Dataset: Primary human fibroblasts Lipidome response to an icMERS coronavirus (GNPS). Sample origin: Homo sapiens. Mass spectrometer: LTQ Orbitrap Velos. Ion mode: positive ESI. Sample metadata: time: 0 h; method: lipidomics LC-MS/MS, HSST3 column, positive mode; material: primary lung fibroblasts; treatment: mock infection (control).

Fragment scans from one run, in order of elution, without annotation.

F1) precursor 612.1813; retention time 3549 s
# ++++ (70-100%)
357.1277
# +++ (30-70%)
355.1338,356.1348
# + (0-10%)
221.0789,281.1037,283.1484,371.1375,373.1424,579.2252,595.2010

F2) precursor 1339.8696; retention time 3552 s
# ++++ (70-100%)
774.7502
# +++ (30-70%)
1304.0864,1322.1879
# ++ (10-30%)
507.5148,788.7786,800.6844,835.9114,838.7843,972.7512,975.0516,1098.8458,1101.8220,1119.0477,1323.0199

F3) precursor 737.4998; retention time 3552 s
# ++++ (70-100%)
368.3509
# +++ (30-70%)
184.0726
# ++ (10-30%)
123.1164,146.9812,185.0762,186.0769
# + (0-10%)
116.1067,311.2938,394.3663,613.5139

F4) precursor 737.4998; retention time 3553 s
# ++++ (70-100%)
368.3801
# +++ (30-70%)
613.6075
# ++ (10-30%)
184.0225,719.7854
# + (0-10%)
185.0312,450.5334,639.5522,679.5618,690.6948,702.8098,718.6826,720.7408

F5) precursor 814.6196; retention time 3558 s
# ++++ (70-100%)
184.0101
# ++ (10-30%)
184.9929,186.0233,629.6366,771.5844
# + (0-10%)
755.6196,796.7882

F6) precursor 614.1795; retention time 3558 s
# ++++ (70-100%)
357.0666
# +++ (30-70%)
287.0059,358.0669,359.0641
# ++ (10-30%)
149.0442,151.0411,221.0835,223.0800,239.0938,241.0907,286.0089,301.0582,355.0688,356.0695

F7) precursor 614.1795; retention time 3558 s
# ++++ (70-100%)
357.1102
# +++ (30-70%)
358.1146,359.1081
# ++ (10-30%)
355.1176,356.1088,581.1985
# + (0-10%)
223.0925,283.0781,373.1375,375.2127,596.6161,597.2889

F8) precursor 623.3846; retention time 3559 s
# ++++ (70-100%)
511.2589
# +++ (30-70%)
455.1964
# ++ (10-30%)
567.3207
# + (0-10%)
399.1344

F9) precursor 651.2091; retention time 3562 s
# ++++ (70-100%)
632.7114,633.6365
# +++ (30-70%)
594.5646,595.4805
# ++ (10-30%)
591.6117,592.6827,593.6324,615.6536,619.6801
# + (0-10%)
538.5515,539.4487,590.4511,623.8401,634.7245

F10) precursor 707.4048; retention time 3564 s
# ++++ (70-100%)
351.3123,690.2705
# ++ (10-30%)
183.9931,322.0024,333.3196,565.6323
# + (0-10%)
566.6208,688.6948

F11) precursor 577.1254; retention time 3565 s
# ++++ (70-100%)
558.6263,559.6343
# +++ (30-70%)
221.0797,355.1015
# ++ (10-30%)
264.3056,281.0183,415.0722,447.3600,448.4344,489.0657
# + (0-10%)
517.6651,540.6093,541.6194,560.6072

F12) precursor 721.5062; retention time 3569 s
# ++++ (70-100%)
184.0518
# ++ (10-30%)
185.0190,663.5199
# + (0-10%)
598.7162,703.7620,704.9069,705.6263

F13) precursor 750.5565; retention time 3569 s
# ++++ (70-100%)
184.0726
# +++ (30-70%)
185.0763
# ++ (10-30%)
120.9658,164.0079,186.0769,387.2880
# + (0-10%)
93.0699,95.0854,107.0845,109.1009,121.1008,133.1005,187.0804,707.4980

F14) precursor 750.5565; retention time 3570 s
# ++++ (70-100%)
364.2894,390.3254,707.6133
# +++ (30-70%)
387.3573,392.3327,732.6777
# ++ (10-30%)
184.0332,359.3004,361.3082,609.6390,663.5303,708.6580
# + (0-10%)
365.2181,412.3610

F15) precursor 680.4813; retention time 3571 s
# ++++ (70-100%)
624.5129,662.6674,663.5544
# +++ (30-70%)
623.6754
# ++ (10-30%)
539.6349,622.5725,645.7678,661.7208
# + (0-10%)
297.3528,427.3979,522.4775,538.6673,648.7496,664.3956

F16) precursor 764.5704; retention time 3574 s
# ++++ (70-100%)
184.0726
# +++ (30-70%)
102.1275
# ++ (10-30%)
185.0761,186.0768
# + (0-10%)
264.2677,387.2878

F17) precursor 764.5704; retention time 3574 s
# ++++ (70-100%)
184.0879
# ++ (10-30%)
185.0836,378.3491,387.3496,584.7717
# + (0-10%)
186.0591,264.2690,579.7107,623.7230,663.5568,746.7191

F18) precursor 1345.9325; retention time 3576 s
# ++++ (70-100%)
656.8082,1143.0377
# +++ (30-70%)
981.0135
# ++ (10-30%)
699.8965,762.8649,980.3716,1240.1666,1246.2029,1260.0371,1271.8718,1314.0659,1328.3546
# + (0-10%)
385.2238,566.2473

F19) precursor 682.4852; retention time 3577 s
# ++++ (70-100%)
665.6134
# +++ (30-70%)
664.8293
# ++ (10-30%)
558.7377,626.7032,673.7328
# + (0-10%)
455.4809,502.6719,520.7523,536.6498,562.5594,570.4048,606.1401,646.8519,650.7687

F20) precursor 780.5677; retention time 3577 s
# ++++ (70-100%)
392.3834,393.3628
# +++ (30-70%)
388.3523,394.3633,639.6869,762.7292
# ++ (10-30%)
387.3607,389.3453
# + (0-10%)
184.0567,390.4006,391.4093,419.4339,721.6090,761.7396

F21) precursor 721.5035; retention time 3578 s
# ++++ (70-100%)
184.1766
# +++ (30-70%)
580.7845
# ++ (10-30%)
579.6702
# + (0-10%)
185.0457,581.6573,663.5415,704.2460

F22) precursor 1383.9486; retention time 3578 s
# ++++ (70-100%)
1183.4224,1184.1644
# +++ (30-70%)
712.4374,1020.7999
# ++ (10-30%)
1355.1099
# + (0-10%)
752.6347,1021.7811,1328.3848

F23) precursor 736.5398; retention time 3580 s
# ++++ (70-100%)
184.0725
# +++ (30-70%)
294.3142,295.3176
# ++ (10-30%)
185.0762,186.0768,495.2642,551.3263,607.3879
# + (0-10%)
296.3215,736.5488

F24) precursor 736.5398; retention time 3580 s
# ++++ (70-100%)
663.6139
# ++ (10-30%)
184.0827,294.3565,295.3390
# + (0-10%)
185.1407,296.3440,607.5839,664.6310,718.8199,719.8064

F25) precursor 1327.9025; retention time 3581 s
# ++++ (70-100%)
664.5414
# +++ (30-70%)
495.3989,496.3463,552.4144,607.4596,608.5848,663.5015,665.5570
# ++ (10-30%)
551.4202,553.4679,609.5253
# + (0-10%)
440.3685,497.3134,763.0498

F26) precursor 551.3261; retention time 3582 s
# ++++ (70-100%)
496.2675
# +++ (30-70%)
440.2057
# ++ (10-30%)
384.1430,439.2021,495.2646
# + (0-10%)
383.1396,551.3260

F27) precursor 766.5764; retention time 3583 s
# ++++ (70-100%)
378.2856
# +++ (30-70%)
389.3510,625.6201
# ++ (10-30%)
707.6105,748.6473
# + (0-10%)
184.0284,185.1010,390.3354,585.7183,586.7642,611.7323,663.6193,723.6971,749.6614

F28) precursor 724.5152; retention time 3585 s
# ++++ (70-100%)
665.6287,681.6381
# +++ (30-70%)
311.3745,364.3449,664.7169
# ++ (10-30%)
609.5803,706.8892
# + (0-10%)
184.1068,386.3333,599.8310,600.6505,601.6990,663.6283,705.8406

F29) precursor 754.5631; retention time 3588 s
# ++++ (70-100%)
393.3437,613.6565
# +++ (30-70%)
392.3408,394.3485,736.6661
# ++ (10-30%)
361.3302,362.3396,363.3353
# + (0-10%)
390.3310

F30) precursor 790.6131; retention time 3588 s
# ++++ (70-100%)
184.0640,605.6498
# ++ (10-30%)
185.0619,186.1163
# + (0-10%)
406.4762,747.6602

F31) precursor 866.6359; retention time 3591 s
# ++++ (70-100%)
184.0212
# +++ (30-70%)
611.6577,681.7194
# ++ (10-30%)
185.1105,204.1501,262.1269,506.4603,807.7213,848.8176
# + (0-10%)
186.0881,601.5618,779.7650,784.7606,806.8263

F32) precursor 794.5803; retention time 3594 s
# ++++ (70-100%)
184.1054,653.6948
# ++ (10-30%)
526.5649
# + (0-10%)
611.8442,735.5878

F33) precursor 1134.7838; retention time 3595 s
# ++++ (70-100%)
383.2891,531.2446,630.7304,792.5536,876.7859,991.7880,1102.8997,1118.1472
# +++ (30-70%)
310.3674,498.7071,538.7778,806.9186,810.8617,1017.7039

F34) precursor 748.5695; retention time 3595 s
# ++++ (70-100%)
607.6763
# ++ (10-30%)
184.0559,606.7046
# + (0-10%)
185.0285,605.7069

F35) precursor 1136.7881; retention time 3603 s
# ++++ (70-100%)
311.3029
# +++ (30-70%)
309.3143,559.3933,1093.0897
# ++ (10-30%)
498.4537,583.8801,737.8276,766.4365,853.7742,856.6519,934.9520,1063.0581,1103.5171,1119.0497

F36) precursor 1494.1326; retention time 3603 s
# ++++ (70-100%)
184.0723,606.5506
# +++ (30-70%)
605.5479,607.5538
# + (0-10%)
95.0850,265.1467,327.0718,345.9520,495.2534,496.2459,607.3774,809.2878,1160.2860,1410.3621

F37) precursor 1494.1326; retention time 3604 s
# ++++ (70-100%)
606.6195
# +++ (30-70%)
605.6410,607.6150,746.6943,747.6794,748.6682

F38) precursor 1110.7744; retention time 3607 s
# ++++ (70-100%)
1092.9775
# +++ (30-70%)
498.4638,1029.0712,1067.2827
# ++ (10-30%)
290.2507,455.3623,482.2892,508.3288,782.0394,1022.8514,1049.2224,1051.0406,1062.8961,1077.5974

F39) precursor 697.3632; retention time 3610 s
# ++++ (70-100%)
323.3287,680.4203
# ++ (10-30%)
305.3030,340.0129,679.5792
# + (0-10%)
566.7490

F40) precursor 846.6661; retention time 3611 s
# ++++ (70-100%)
661.7207,705.6913
# +++ (30-70%)
184.0791,787.6775,788.8066
# ++ (10-30%)
591.6675,828.9167
# + (0-10%)
309.3258,507.5427,508.5121,589.7524,684.8743,786.8177,829.9111

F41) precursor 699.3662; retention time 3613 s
# ++++ (70-100%)
682.2589
# +++ (30-70%)
323.2855
# ++ (10-30%)
324.3265,325.3686,341.9944
# + (0-10%)
340.0993,341.0389,568.6945,680.9119

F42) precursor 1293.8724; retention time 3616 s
# ++++ (70-100%)
604.7181,1090.6396,1276.2830
# +++ (30-70%)
586.4653,592.9104,928.9918,1162.4044,1230.0059
# ++ (10-30%)
356.4248,934.9382,1011.9729,1104.0250,1160.3942,1247.7196

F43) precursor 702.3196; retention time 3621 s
# ++++ (70-100%)
364.3043
# ++ (10-30%)
339.3380,390.3379,392.3275,684.6857
# + (0-10%)
584.7764,683.8732,685.6614

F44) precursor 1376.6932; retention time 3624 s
# ++++ (70-100%)
810.8928,1173.0664,1319.2455
# +++ (30-70%)
646.1224,727.0291,789.8252,1010.9559,1132.4769,1171.1173,1174.1414,1175.0272,1302.7571,1358.3831,1367.7919

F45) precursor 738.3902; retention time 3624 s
# ++++ (70-100%)
378.3878,663.4845,695.5739
# +++ (30-70%)
720.8690
# ++ (10-30%)
361.4079,400.4301,558.7029,597.6722
# + (0-10%)
311.3065,482.5294,664.5540,665.5256,703.5364,720.0896

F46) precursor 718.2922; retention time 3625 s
# ++++ (70-100%)
378.3469,379.3248
# +++ (30-70%)
184.0777,577.6240,699.7133
# ++ (10-30%)
339.3422,340.3323,380.2952,392.3551,393.3538,700.7722
# + (0-10%)
341.3378,365.2915

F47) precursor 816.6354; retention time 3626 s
# ++++ (70-100%)
184.0336
# ++ (10-30%)
185.0036,186.0082,757.5957
# + (0-10%)
685.6166,773.5568,798.8191

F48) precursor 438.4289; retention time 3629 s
# ++++ (70-100%)
380.4283
# +++ (30-70%)
383.1700
# + (0-10%)
366.3948,406.4240,420.4422

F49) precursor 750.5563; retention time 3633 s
# ++++ (70-100%)
364.2889,390.3038,609.6534
# +++ (30-70%)
184.1059,361.4240,387.4024,392.3606,607.7062,608.7615,663.6825,732.7542
# ++ (10-30%)
359.3472,626.7941,707.7152

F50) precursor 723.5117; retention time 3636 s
# ++++ (70-100%)
664.5217
# +++ (30-70%)
663.6028
# ++ (10-30%)
184.0134,599.6786,667.5964,705.0275,705.7537,706.6072
# + (0-10%)
185.0259,373.0667,577.7070,598.7050,608.6611,662.9753

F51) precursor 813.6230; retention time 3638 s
# ++++ (70-100%)
184.0898
# +++ (30-70%)
754.6912
# ++ (10-30%)
185.0557,628.6630,753.7262,795.7814
# + (0-10%)
186.0879,629.5798,630.7379

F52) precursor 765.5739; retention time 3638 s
# ++++ (70-100%)
184.0726
# +++ (30-70%)
185.0762
# ++ (10-30%)
186.0768,262.2518
# + (0-10%)
263.2554

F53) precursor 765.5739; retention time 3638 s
# ++++ (70-100%)
184.1014
# +++ (30-70%)
185.0699,584.6942,585.7272
# ++ (10-30%)
186.0871,262.2751,602.7022,603.7402,624.6545,667.7043,747.7928
# + (0-10%)
263.2979,378.3241,379.4338

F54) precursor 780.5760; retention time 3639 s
# ++++ (70-100%)
639.6836
# ++ (10-30%)
392.3832,393.3746
# + (0-10%)
364.4036,387.3503,388.3778,389.3935,390.3876,394.3634,640.3041,721.6024,762.7260

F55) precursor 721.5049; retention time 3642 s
# ++++ (70-100%)
184.0461
# +++ (30-70%)
371.0909
# ++ (10-30%)
580.6296,703.9406
# + (0-10%)
185.0355,465.4237,579.1235,579.8132,663.8927,688.7001,703.0380

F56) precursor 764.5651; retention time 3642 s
# ++++ (70-100%)
184.0403
# +++ (30-70%)
185.0111
# ++ (10-30%)
186.0239,579.6487,584.6834,623.5950
# + (0-10%)
262.2927,378.3658,387.4401,602.7632,746.7222

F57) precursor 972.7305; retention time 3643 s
# ++++ (70-100%)
184.0727,264.2675
# ++ (10-30%)
630.6021
# + (0-10%)
152.9198,176.0151,346.1766,367.7497,446.4734,809.1866,834.9067,953.8104,970.8137

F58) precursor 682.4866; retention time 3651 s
# ++++ (70-100%)
439.2385,440.3429,552.4558,664.7319
# +++ (30-70%)
327.2787,328.2298,551.4527,665.7311
# ++ (10-30%)
214.9049,341.3420,342.4035,570.5465,626.5425,663.8560

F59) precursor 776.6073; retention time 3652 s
# ++++ (70-100%)
184.0876,392.3627
# +++ (30-70%)
385.3560
# ++ (10-30%)
591.6688,733.6500,758.7474
# + (0-10%)
185.0558,390.4007,393.1784,635.7757,652.7070

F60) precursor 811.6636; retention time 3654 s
# ++++ (70-100%)
752.6670
# +++ (30-70%)
184.0902
# ++ (10-30%)
628.6626,751.7035,793.7871
# + (0-10%)
627.6759,753.4861

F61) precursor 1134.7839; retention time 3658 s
# ++++ (70-100%)
309.3576
# +++ (30-70%)
973.0361
# ++ (10-30%)
564.6168,972.0521,1117.5808
# + (0-10%)
419.4825,485.4684,830.8031,875.3557,935.3101,974.9385,1023.1714,1049.1307,1116.9598

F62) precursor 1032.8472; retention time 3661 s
# ++++ (70-100%)
370.4410
# ++ (10-30%)
1014.9989
# + (0-10%)
309.3502,632.9498,956.9873,972.9612,976.7944,999.9532,1000.9604

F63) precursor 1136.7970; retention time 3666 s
# ++++ (70-100%)
309.2790,1119.0420
# +++ (30-70%)
650.7916,974.9342,1120.3699,1128.0812
# ++ (10-30%)
483.4992,530.5324,551.5632,812.9489,891.7606,903.8016,981.5463,1091.1639

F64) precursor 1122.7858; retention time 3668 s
# ++++ (70-100%)
1105.1522,1106.1808
# +++ (30-70%)
310.3185,1065.0050,1084.9581
# ++ (10-30%)
283.2391,351.2274,614.4365,618.7197,759.0225,797.0245,863.1984,1009.1455,1090.0378

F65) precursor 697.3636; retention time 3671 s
# ++++ (70-100%)
323.3322,680.4293
# +++ (30-70%)
340.0434
# ++ (10-30%)
305.3287,679.8209
# + (0-10%)
566.7666,641.6088,678.7669

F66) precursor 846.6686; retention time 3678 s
# ++++ (70-100%)
661.7339
# ++ (10-30%)
787.6506,828.8326
# + (0-10%)
184.0307,705.7832,786.8695,788.7246,803.6138,829.8895

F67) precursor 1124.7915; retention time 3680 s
# ++++ (70-100%)
1107.0668
# +++ (30-70%)
915.1346,968.3934,1065.0663,1093.2020,1108.0814
# ++ (10-30%)
383.3295,498.4752,591.5607,764.7654,846.3094,1035.2145,1079.9984,1081.6953

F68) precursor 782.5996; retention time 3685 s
# ++++ (70-100%)
184.0728,390.3076
# +++ (30-70%)
389.3044,391.3107
# ++ (10-30%)
146.9814,392.2914,393.2950,599.4984
# + (0-10%)
164.0079,264.2680,295.3180,394.2975,577.5140,723.4879

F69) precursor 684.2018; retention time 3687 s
# ++++ (70-100%)
359.0276
# +++ (30-70%)
149.0445,221.0837,225.0423,341.0172,355.0692,429.0878
# ++ (10-30%)
239.0942,281.0505,285.0090,299.0612,400.9839
# + (0-10%)
167.0551,418.9943

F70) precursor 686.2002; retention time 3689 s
# ++++ (70-100%)
149.0444,359.0277,361.0250
# +++ (30-70%)
221.0836,225.0423,239.0941,285.0089,287.0060,341.0167,343.0151,360.0282
# ++ (10-30%)
167.0549,299.0610,357.0668

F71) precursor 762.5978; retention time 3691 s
# ++++ (70-100%)
184.0165
# ++ (10-30%)
577.6120
# + (0-10%)
184.9286,294.3095,621.6384

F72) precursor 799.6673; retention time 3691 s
# ++++ (70-100%)
184.0157
# +++ (30-70%)
658.6945
# ++ (10-30%)
781.7351
# + (0-10%)
657.6857,740.6191

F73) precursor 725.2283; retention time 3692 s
# ++++ (70-100%)
364.2986
# +++ (30-70%)
706.7141,707.7002
# ++ (10-30%)
361.3383,365.3185,601.6160,627.6661,666.6620,668.6963,669.6770,681.6531
# + (0-10%)
362.3671,665.6682,708.6683

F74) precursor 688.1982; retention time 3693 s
# ++++ (70-100%)
149.0443,361.0246
# +++ (30-70%)
151.0410,221.0833,225.0424,227.0383,287.0058,343.0143,357.0663,359.0295,360.0276,362.0253,363.0221
# ++ (10-30%)
223.0790

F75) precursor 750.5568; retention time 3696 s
# ++++ (70-100%)
364.3215,390.3226
# +++ (30-70%)
387.4009,392.3527,626.6966,732.7167
# ++ (10-30%)
184.0416,361.3997,609.7197,663.5291,731.9910
# + (0-10%)
185.0699,607.7399,707.7148

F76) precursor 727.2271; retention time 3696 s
# ++++ (70-100%)
683.5985
# +++ (30-70%)
596.8600,609.7819,684.6686,708.8455,709.7223
# ++ (10-30%)
364.3641,414.3173,586.7188,595.8195,602.7192,628.7349,667.6299,670.5731

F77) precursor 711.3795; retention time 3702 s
# ++++ (70-100%)
337.3881,694.2308
# ++ (10-30%)
319.3835,340.0554,692.6913
# + (0-10%)
580.7694,590.7672,612.6536,655.6886,665.6208

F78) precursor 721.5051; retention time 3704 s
# ++++ (70-100%)
184.0383
# +++ (30-70%)
365.3583
# ++ (10-30%)
366.3404,703.7893
# + (0-10%)
185.0823,579.6799,580.7373,591.4911,592.6040,663.7572,685.6608,702.7443,704.7389

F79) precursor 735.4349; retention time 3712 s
# ++++ (70-100%)
184.0146,379.3802
# +++ (30-70%)
361.3551,718.5072
# ++ (10-30%)
321.9615,717.8661
# + (0-10%)
185.0026,394.3093,593.6390,594.6610,716.7643

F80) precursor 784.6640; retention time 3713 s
# ++++ (70-100%)
766.7693
# +++ (30-70%)
643.7404,725.6499
# ++ (10-30%)
184.0956,309.3279,604.7588
# + (0-10%)
601.6522,622.7200,641.8596,642.7739,724.6100,767.3956

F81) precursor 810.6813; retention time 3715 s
# ++++ (70-100%)
184.0725
# ++ (10-30%)
146.9811,627.5897,751.5889
# + (0-10%)
605.5467,626.5807

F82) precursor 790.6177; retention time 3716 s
# ++++ (70-100%)
184.0509,605.6688
# +++ (30-70%)
185.0235
# ++ (10-30%)
186.0379
# + (0-10%)
649.7059,772.9517

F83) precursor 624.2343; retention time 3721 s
# ++++ (70-100%)
221.0833,225.0419
# +++ (30-70%)
149.0442,222.0840,226.0423,239.0938,240.0945,295.1019,296.1028,299.0606
# ++ (10-30%)
167.0548,281.0501,300.0609,370.1212

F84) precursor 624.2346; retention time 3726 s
# ++++ (70-100%)
221.0834,225.0420
# +++ (30-70%)
149.0443,239.0939,295.1020,299.0607
# ++ (10-30%)
167.0548,281.0501
# + (0-10%)
207.0313,209.0105,313.1127,355.0687,359.0280,369.1206

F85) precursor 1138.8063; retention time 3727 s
# ++++ (70-100%)
1120.8861,1121.4905
# +++ (30-70%)
1107.1233
# ++ (10-30%)
480.1782,517.5781,540.3506,660.7688,700.5996,859.1039,928.8083,1065.0834,1084.9631,1092.2566,1103.5446

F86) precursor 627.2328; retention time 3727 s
# ++++ (70-100%)
149.0442,221.0832,225.0419
# +++ (30-70%)
222.0840,223.0801,226.0422,227.0380,239.0939,240.0948,241.0904,300.0610,301.0574
# ++ (10-30%)
151.0410,299.0604

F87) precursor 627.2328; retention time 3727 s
# ++++ (70-100%)
610.2239
# ++ (10-30%)
221.0882,222.0973,223.0812,295.1371,296.1434,297.1457,298.1230,370.1782,371.1834,372.1683,446.2038,609.0371
# + (0-10%)
520.2183

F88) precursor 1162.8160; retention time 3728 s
# ++++ (70-100%)
1000.7488
# +++ (30-70%)
999.7304,1159.5308
# ++ (10-30%)
237.2811,417.3658,431.1964,482.6774,572.6660,589.7586,617.1144,630.5946,699.8878,821.2546,926.8364

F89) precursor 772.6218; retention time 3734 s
# ++++ (70-100%)
184.0154
# +++ (30-70%)
631.6819
# ++ (10-30%)
754.7657
# + (0-10%)
504.4217,712.6633,713.6521

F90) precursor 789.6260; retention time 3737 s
# ++++ (70-100%)
184.0414
# ++ (10-30%)
185.0462,771.8065
# + (0-10%)
186.1205

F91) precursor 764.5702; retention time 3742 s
# ++++ (70-100%)
184.0725
# ++ (10-30%)
185.0760,186.0765
# + (0-10%)
124.9992
